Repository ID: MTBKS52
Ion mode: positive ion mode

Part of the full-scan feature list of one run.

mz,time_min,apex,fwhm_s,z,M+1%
940.594,15.98,2.0e1,4,-,-
223.992,15.98,1.9e1,6,-,-
742.708,15.98,1.9e1,3,-,-
773.518,15.98,1.7e1,5,-,-
621.602,15.99,4.1e1,5,-,-
635.623,15.99,4.1e1,6,-,-
644.597,15.99,3.9e1,4,-,-
498.503,15.99,2.3e1,5,1,52
464.398,15.99,2.3e1,7,-,-
518.466,15.99,2.0e1,7,-,-
158.966,15.99,2.0e1,11,-,-
722.654,15.99,1.5e1,5,-,-
698.672,15.99,1.5e1,3,-,-
559.380,15.99,1.4e1,8,-,-
486.492,15.99,1.2e1,5,-,-
569.465,15.99,1.1e1,4,-,-
633.606,16.00,3.7e1,5,-,-
670.632,16.00,3.0e1,10,-,-
520.484,16.00,2.7e1,14,-,-
482.471,16.00,2.6e1,7,-,-
659.617,16.00,2.6e1,4,-,-
182.192,16.00,1.8e1,9,-,-
668.609,16.00,1.8e1,6,-,-
509.495,16.00,1.5e1,4,-,-
605.576,16.01,3.9e1,8,-,-
569.587,16.01,2.5e1,5,-,-
523.505,16.01,2.1e1,3,-,-
468.451,16.01,1.5e1,7,-,-
112.083,16.01,1.4e1,3,-,-
562.533,16.02,5.6e1,13,-,-
540.543,16.02,4.9e1,6,-,-
111.518,16.02,4.0e1,4,-,-
146.983,16.02,3.3e1,39,-,-
570.585,16.02,2.7e1,4,-,-
265.959,16.02,2.5e1,6,-,-
301.145,16.02,1.9e1,6,-,-
715.189,16.02,1.4e1,8,-,-
697.653,16.02,1.2e1,3,-,-
695.394,16.02,1.0e1,4,-,-
630.589,16.02,5.6e1,16,-,-
644.614,16.02,4.5e1,6,-,-
932.621,16.02,4.1e1,5,1,62
643.589,16.02,3.3e1,14,-,-
649.414,16.02,2.5e1,5,-,-
691.695,16.02,2.0e1,7,-,-
712.665,16.02,2.0e1,6,-,-
619.443,16.02,1.8e1,4,-,-
687.658,16.02,1.7e1,4,-,-
217.106,16.02,1.3e1,3,-,-
928.238,16.02,1.1e1,4,-,-
526.532,16.03,4.5e1,20,-,-
678.677,16.03,4.1e1,3,-,-
633.417,16.03,3.9e1,3,-,-
702.680,16.03,3.1e1,8,-,-
492.458,16.03,2.0e1,5,-,-
624.629,16.04,5.7e1,11,-,-
602.563,16.04,5.5e1,22,-,-
588.544,16.04,4.4e1,5,-,-
140.993,16.04,3.7e1,7,-,-
688.667,16.04,3.5e1,7,-,-
546.500,16.04,3.3e1,7,-,-
598.531,16.04,3.3e1,4,-,-
706.713,16.04,2.9e1,10,-,-
712.678,16.04,2.3e1,6,-,-
547.493,16.04,2.1e1,6,-,-
541.562,16.04,1.9e1,8,-,-
617.416,16.05,4.8e1,6,-,-
666.672,16.05,3.7e1,5,-,-
614.564,16.05,3.1e1,4,-,-
615.404,16.05,2.5e1,6,-,-
537.529,16.05,2.3e1,4,-,-
617.579,16.06,4.0e1,4,-,-
549.510,16.06,2.3e1,10,-,-
496.477,16.06,2.3e1,2,-,-
535.497,16.06,2.1e1,4,-,-
927.241,16.06,2.0e1,16,-,-
679.696,16.06,1.8e1,4,-,-
634.414,16.06,1.4e1,4,-,-
510.505,16.07,4.5e1,4,-,-
553.549,16.07,3.7e1,8,-,-
635.639,16.07,3.2e1,4,-,-
551.535,16.07,2.9e1,8,-,-
692.708,16.07,2.6e1,4,-,-
506.466,16.07,2.5e1,18,-,-
677.674,16.07,2.2e1,10,-,-
102.131,16.07,1.9e1,5,-,-
732.734,16.07,1.5e1,4,-,-
398.294,16.07,1.5e1,4,-,-
419.325,16.07,1.2e1,4,-,-
635.625,16.08,4.7e1,5,-,-
652.664,16.08,4.3e1,4,-,-
512.514,16.08,3.7e1,4,-,-
498.495,16.08,3.0e1,5,-,-
570.501,16.08,2.0e1,4,-,-
740.701,16.08,1.8e1,7,-,-
523.490,16.08,1.7e1,6,-,-
142.993,16.08,1.7e1,14,-,-
603.560,16.08,4.0e1,7,-,-
532.481,16.08,2.3e1,3,-,-
637.641,16.09,4.4e1,5,-,-
